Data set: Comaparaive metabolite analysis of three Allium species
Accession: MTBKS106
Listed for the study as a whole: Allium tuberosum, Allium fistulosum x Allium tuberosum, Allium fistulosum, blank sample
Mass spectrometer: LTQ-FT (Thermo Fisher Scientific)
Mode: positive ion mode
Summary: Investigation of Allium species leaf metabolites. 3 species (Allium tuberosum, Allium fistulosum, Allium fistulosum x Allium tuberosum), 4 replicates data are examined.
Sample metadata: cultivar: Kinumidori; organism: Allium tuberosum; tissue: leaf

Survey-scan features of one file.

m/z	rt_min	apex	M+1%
1105.298	36.97	2.9e4	-
601.417	36.97	2.0e4	-
677.375	36.99	7.7e4	32
1105.799	36.99	7.5e4	-
236.184	36.99	5.7e4	-
604.042	36.99	3.7e4	-
811.438	36.99	2.8e4	-
463.121	36.99	2.4e4	-
600.403	36.99	1.9e4	-
961.795	37.02	4.8e4	-
810.371	37.02	3.6e4	-
694.402	37.02	2.6e4	-
539.145	37.02	2.3e4	-
473.080	37.05	1.1e5	-
336.969	37.05	9.1e4	-
845.319	37.05	7.8e4	48
207.525	37.05	5.3e4	-
376.032	37.05	3.9e4	-
475.076	37.05	3.6e4	-
284.517	37.05	3.4e4	-
315.081	37.05	2.1e4	-
237.036	37.05	2.0e4	-
278.070	37.08	5.3e4	-
573.005	37.08	5.3e4	-
599.401	37.08	3.3e4	-
223.064	37.08	2.4e4	-
377.995	37.08	1.8e4	-
309.998	37.11	2.7e4	-
818.414	37.11	2.6e4	-
378.029	37.11	2.4e4	-
308.001	37.11	2.1e4	-
810.842	37.11	1.8e4	-
489.037	37.13	3.5e4	-
318.093	37.13	2.5e4	-
810.379	37.16	4.2e4	-
308.001	37.19	2.8e4	-
541.281	37.19	2.7e4	-
224.012	37.22	8.1e4	-
315.100	37.22	3.9e4	-
617.421	37.25	1.2e5	48
236.184	37.25	6.8e4	-
266.233	37.25	4.8e4	-
378.040	37.25	4.4e4	-
409.031	37.25	3.2e4	-
810.883	37.29	3.4e4	-
142.098	37.29	2.3e4	-
818.916	37.29	2.0e4	-
359.743	37.29	1.9e4	-
224.012	37.32	8.7e4	-
1140.658	37.32	2.4e4	-
653.138	37.35	2.5e4	-
391.109	37.42	1.1e5	-
224.012	37.42	9.1e4	-
558.586	37.42	3.6e4	-
1056.342	37.42	2.7e4	94
237.043	37.45	4.1e4	-
223.064	37.45	2.8e4	-
610.275	37.48	5.1e4	-
476.278	37.48	4.4e4	-
376.032	37.48	2.9e4	-
378.029	37.48	2.7e4	-
540.604	37.48	2.6e4	-
381.036	37.51	4.2e4	-
235.183	37.55	4.1e4	-
318.090	37.55	3.4e4	-
1133.743	37.55	2.2e4	-
578.312	37.55	2.1e4	-
315.089	37.58	8.3e4	-
237.044	37.58	7.6e4	-
389.105	37.58	3.8e4	-
608.073	37.58	1.9e4	-
963.048	37.61	3.7e4	-
480.158	37.64	8.5e4	-
253.086	37.64	3.1e4	-
810.937	37.67	4.8e4	-
762.493	37.67	2.0e4	-
518.325	37.70	1.0e5	-
517.051	37.70	1.9e4	-
810.382	37.73	4.2e4	-
541.282	37.73	2.4e4	-
1132.741	37.73	2.2e4	-
540.948	37.83	7.4e4	-
830.129	37.83	1.9e4	-
469.354	37.86	6.3e4	34
810.882	37.86	3.4e4	-
810.451	37.86	2.4e4	-
540.605	37.86	2.0e4	-
610.305	37.86	1.9e4	-
463.120	37.92	2.8e4	-
818.415	37.92	2.4e4	-
810.841	37.92	1.9e4	-
541.282	37.95	3.5e4	-
568.428	37.95	3.4e4	-
378.028	37.95	2.2e4	-
223.064	37.95	1.9e4	-
224.012	37.99	9.3e4	-
415.018	37.99	3.8e4	-
330.300	38.05	7.3e4	-
389.099	38.05	2.6e4	-
391.109	38.08	1.1e5	-
249.206	38.08	5.4e4	-
469.354	38.12	6.0e4	-
762.493	38.12	1.9e4	-
382.030	38.15	2.8e4	-
558.586	38.15	2.5e4	-
282.101	38.15	2.2e4	-
406.139	38.15	2.2e4	-
555.175	38.18	3.5e4	-
625.359	38.18	3.3e4	-
810.341	38.18	2.1e4	-
629.194	38.21	2.5e4	-
607.348	38.21	2.3e4	-
625.276	38.21	1.9e4	-
962.297	38.24	9.9e4	64
519.140	38.24	4.5e4	-
378.040	38.24	4.5e4	-
142.098	38.24	2.6e4	-
540.940	38.24	2.4e4	-
812.420	38.24	2.4e4	-
249.206	38.28	4.4e4	-
414.010	38.28	1.9e4	-
343.266	38.31	2.3e4	-
378.029	38.31	2.3e4	-
610.275	38.34	6.0e4	-
223.064	38.34	2.5e4	-
1133.744	38.34	2.2e4	-
727.157	38.34	1.8e4	-
391.109	38.37	1.3e5	-
224.012	38.37	9.5e4	-
345.282	38.37	2.5e4	-
379.040	38.41	8.2e4	16
481.157	38.41	2.0e4	-
315.081	38.46	2.0e4	-
610.295	38.49	3.3e4	-
237.044	38.52	9.6e4	-
600.424	38.52	3.9e4	-
378.041	38.52	3.7e4	-
811.404	38.52	3.4e4	-
599.430	38.52	3.3e4	55
377.995	38.52	2.3e4	-
142.097	38.52	2.0e4	-
591.188	38.55	4.5e4	-
1056.594	38.55	3.7e4	-
810.370	38.55	3.7e4	-
376.032	38.55	3.3e4	-
357.014	38.57	4.5e4	-
316.089	38.57	2.9e4	-
374.041	38.60	2.9e4	-
965.290	38.60	2.3e4	-
609.312	38.63	2.6e4	-
223.064	38.63	2.4e4	-
519.139	38.65	4.1e4	-
464.131	38.68	1.1e5	-
344.316	38.71	3.7e4	-
810.885	38.71	3.6e4	-
338.109	38.74	4.1e4	-
376.032	38.74	3.3e4	-
537.142	38.74	2.6e4	-
317.086	38.74	2.3e4	-
830.131	38.74	2.1e4	-
464.130	38.77	1.2e5	18
297.082	38.77	9.0e4	-
568.192	38.77	2.4e4	-
775.538	38.77	2.1e4	-
563.056	38.80	3.3e4	-
489.037	38.83	6.4e4	-
1495.709	38.83	2.2e4	-
264.090	38.86	4.7e4	-
630.192	38.89	1.9e4	-
463.122	38.92	6.3e4	-
318.090	38.92	3.9e4	-
378.028	38.92	2.9e4	-
309.998	38.95	2.9e4	-
963.050	38.95	2.5e4	-
379.039	38.98	1.1e5	-
389.103	38.98	4.7e4	-
609.240	38.98	1.9e4	-
329.005	39.01	3.2e4	-
327.008	39.01	2.3e4	-
142.098	39.01	2.0e4	-
391.109	39.04	1.3e5	-
551.426	39.04	3.8e4	-
615.395	39.04	3.4e4	43
893.419	39.10	4.4e4	-
224.012	39.13	8.8e4	-
317.095	39.13	4.2e4	-
653.138	39.16	1.9e4	-
810.383	39.22	4.1e4	-
894.423	39.22	2.5e4	-
685.189	39.22	2.1e4	-
963.050	39.29	3.5e4	-
409.031	39.29	3.3e4	-
315.081	39.29	2.0e4	-
236.184	39.32	7.1e4	-
389.102	39.32	4.3e4	-
380.037	39.35	2.5e4	-
330.337	39.37	4.0e4	-
249.206	39.37	3.3e4	-
540.939	39.37	1.9e4	-
757.110	39.41	3.4e4	-
810.886	39.41	2.9e4	-
684.087	39.41	2.2e4	-
612.290	39.41	2.2e4	-
316.100	39.44	2.5e4	-
811.438	39.44	2.0e4	-
810.368	39.50	2.9e4	-
490.037	39.50	2.3e4	-
1101.667	39.53	1.9e4	-
264.090	39.56	4.4e4	-
406.139	39.56	2.1e4	-
609.292	39.59	1.3e5	-
599.411	39.59	8.0e4	34
469.354	39.62	7.1e4	-
481.157	39.62	3.0e4	-
617.421	39.62	2.7e4	-
1343.753	39.62	2.1e4	-
1056.595	39.62	2.0e4	-
142.098	39.62	1.9e4	-
391.109	39.65	1.4e5	-
465.128	39.68	1.2e5	-
818.916	39.68	3.1e4	-
378.028	39.68	2.8e4	-
583.416	39.68	2.7e4	-
630.192	39.68	2.2e4	-
317.098	39.68	1.9e4	-
236.184	39.75	6.7e4	-
591.070	39.75	1.9e4	-
478.293	39.78	6.4e4	-
1495.730	39.78	2.1e4	-
480.149	39.78	2.0e4	-
224.012	39.81	1.0e5	-
264.090	39.81	4.9e4	-
1133.746	39.81	2.2e4	-
1056.844	39.81	2.0e4	-
297.083	39.84	9.5e4	-
480.158	39.84	9.4e4	-
810.436	39.84	4.9e4	-
378.040	39.84	4.6e4	-
415.018	39.84	2.8e4	-
376.032	39.87	3.5e4	-
609.240	39.87	2.4e4	-
224.012	39.90	9.0e4	-
249.206	39.90	3.7e4	-
537.142	39.90	3.7e4	-
612.168	39.90	3.4e4	-
465.128	39.93	1.2e5	-
810.383	39.93	3.7e4	78
381.036	39.93	3.4e4	-
253.086	39.96	4.2e4	-
840.503	39.96	3.6e4	-
382.030	39.96	3.4e4	-
810.340	39.96	2.0e4	-
682.092	39.99	9.4e4	-
338.109	39.99	4.6e4	-
818.415	39.99	2.7e4	-
142.097	39.99	1.9e4	-
520.340	40.02	1.1e5	28
655.391	40.02	3.8e4	-
224.012	40.05	6.7e4	-
463.115	40.05	1.9e4	-
1129.532	40.09	4.3e4	-
1488.403	40.09	4.2e4	-
1116.052	40.09	3.7e4	119
1116.302	40.09	3.6e4	-
537.158	40.09	2.4e4	-
541.282	40.09	2.2e4	-
1103.039	40.09	1.9e4	-
317.085	40.09	1.9e4	-
1102.823	40.12	9.7e4	73
297.083	40.12	9.2e4	-
1469.431	40.12	7.3e4	243
1470.368	40.12	4.5e4	-
1129.782	40.12	4.0e4	-
1102.321	40.12	3.9e4	-
1470.031	40.12	3.9e4	37
1469.698	40.12	3.3e4	87
378.028	40.12	2.9e4	-
1487.403	40.12	2.6e4	194
1102.572	40.16	8.6e4	121
1488.739	40.16	3.8e4	-
1489.075	40.16	2.8e4	-
343.267	40.16	2.7e4	-
1470.490	40.16	2.7e4	-
615.405	40.19	6.4e4	34
762.494	40.19	2.2e4	-
389.116	40.22	8.3e4	-
236.184	40.22	7.3e4	-
1343.418	40.22	3.6e4	142
223.064	40.22	3.0e4	-
376.032	40.26	3.5e4	-
784.588	40.26	2.1e4	-
298.082	40.29	1.9e4	-
142.098	40.32	2.7e4	-
315.081	40.32	2.0e4	-
469.354	40.35	6.6e4	-
540.605	40.35	2.7e4	-
1101.666	40.35	1.8e4	-
399.046	40.38	1.9e4	-
894.422	40.38	1.9e4	-
376.032	40.48	4.5e4	-
463.124	40.50	7.3e4	28
409.031	40.50	3.2e4	-
810.874	40.50	2.7e4	-
684.088	40.54	2.1e4	-
856.662	40.57	2.1e4	-
1057.851	40.57	1.9e4	-
568.429	40.57	1.8e4	-
381.036	40.60	4.4e4	-
520.139	40.60	1.9e4	-
463.125	40.63	6.9e4	-
810.375	40.63	3.4e4	49
810.401	40.67	1.2e5	-
810.437	40.67	4.4e4	-
610.296	40.67	4.0e4	-
378.029	40.67	3.6e4	-
391.103	40.67	2.4e4	-
758.556	40.67	1.8e4	-
469.355	40.70	7.0e4	-
962.549	40.70	7.0e4	-
315.081	40.70	2.0e4	-
297.083	40.73	9.2e4	-
463.125	40.73	7.5e4	-
296.609	40.73	4.5e4	-
1024.464	40.73	2.4e4	-
465.120	40.73	2.2e4	-
1056.628	40.73	2.0e4	-
371.156	40.73	1.8e4	-
790.244	40.76	1.3e5	38
432.239	40.76	1.2e5	28
846.446	40.76	8.5e4	53
649.387	40.76	8.2e4	-
556.164	40.76	6.5e4	-
794.239	40.76	4.8e4	-
515.137	40.76	4.4e4	-
1017.522	40.76	3.1e4	128
446.255	40.79	1.1e5	-
867.375	40.79	3.4e4	-
460.270	40.79	2.6e4	-
376.032	40.82	4.6e4	-
1023.460	40.82	3.6e4	-
541.282	40.82	2.3e4	-
380.027	40.82	2.3e4	-
1185.678	40.85	3.1e4	-
480.169	40.85	1.9e4	-
1123.645	40.85	1.8e4	-
1123.683	40.88	1.1e5	71
497.305	40.88	1.0e5	-
515.330	40.88	8.4e4	-
811.405	40.88	3.9e4	-
515.336	40.88	2.9e4	-
799.442	40.91	1.3e5	99
515.316	40.91	1.2e5	-
1123.600	40.91	1.1e5	49
285.124	40.91	9.7e4	-
1046.668	40.91	8.2e4	59
305.638	40.91	5.7e4	-
1057.602	40.91	5.3e4	-
1011.632	40.91	4.4e4	-
249.206	40.91	3.7e4	-
1184.926	40.91	3.4e4	-
615.237	40.91	3.2e4	-
542.274	40.91	3.0e4	-
1139.658	40.94	6.4e4	-
1067.578	40.94	5.8e4	122
1185.176	40.94	4.7e4	-
297.137	40.94	3.0e4	-
829.411	40.94	2.8e4	-
339.109	40.94	1.9e4	-
376.042	41.01	5.7e4	-
961.798	41.01	4.4e4	-
297.083	41.04	1.0e5	-
1056.815	41.04	3.7e4	-
481.158	41.04	3.6e4	-
378.044	41.04	1.9e4	-
1057.348	41.07	8.0e4	-
1057.065	41.07	2.7e4	-
1408.461	41.11	1.3e5	-
1408.795	41.11	1.1e5	24
389.103	41.11	5.6e4	-
1408.517	41.11	1.8e4	-
480.158	41.14	9.7e4	-
224.012	41.14	9.4e4	-
856.461	41.14	4.6e4	-
537.142	41.14	4.5e4	-
315.082	41.14	2.6e4	-
856.662	41.14	2.5e4	-
830.131	41.14	2.4e4	-
489.038	41.18	5.6e4	-
856.061	41.18	5.3e4	-
376.032	41.18	4.3e4	-
563.057	41.18	2.8e4	-
1133.747	41.18	2.4e4	-
611.158	41.18	2.0e4	-
406.139	41.18	1.8e4	-
1056.095	41.21	9.0e4	-
318.090	41.21	5.2e4	-
1409.463	41.21	4.4e4	-
1069.825	41.21	3.4e4	-
378.028	41.21	3.0e4	-
810.885	41.21	2.9e4	-
